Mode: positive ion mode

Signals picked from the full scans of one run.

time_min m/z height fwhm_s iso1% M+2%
6.39 1540.465 1.6e1 5 - -
6.39 272.102 1.6e1 3 - -
6.39 111.516 9.6e0 5 - -
6.39 822.281 9.1e0 4 - -
6.40 112.017 3.2e1 14 - -
6.40 418.086 2.5e1 5 - -
6.40 824.311 2.3e1 5 - -
6.40 871.162 9.1e0 3 - -
6.40 117.932 7.1e0 8 - -
6.41 725.220 1.0e1 3 - -
6.41 659.098 1.0e1 5 - -
6.41 178.055 6.1e0 5 - -
6.42 241.891 1.2e1 4 - -
6.42 759.220 7.1e0 4 - -
6.43 154.987 2.3e1 5 - -
6.43 102.030 4.2e0 3 - -
6.44 159.968 1.7e1 8 - -
6.44 171.997 1.7e1 11 - -
6.45 419.104 2.6e1 4 - -
6.45 169.982 1.7e1 5 - -
6.45 111.523 9.2e0 8 - -
6.46 165.986 6.1e0 6 - -
6.47 145.930 1.3e1 5 - -
6.47 113.014 8.1e0 5 - -
6.47 893.790 4.1e0 7 - -
6.48 241.888 1.5e1 4 - -
6.48 112.521 8.0e0 3 - -
6.49 405.113 9.1e0 3 - -
6.49 102.094 1.4e1 4 - -
6.49 142.958 6.1e0 3 - -
6.50 117.959 8.2e0 6 - -
6.51 110.020 2.7e1 8 - -
6.51 112.957 9.1e0 4 - -
6.53 158.002 1.7e1 4 - -
6.53 101.007 5.1e0 3 - -
6.53 127.964 5.1e0 5 - -
6.54 149.960 8.8e0 7 - -
6.56 100.014 5.1e0 5 - -
6.57 169.979 2.0e1 9 - -
6.57 100.509 2.0e1 29 - -
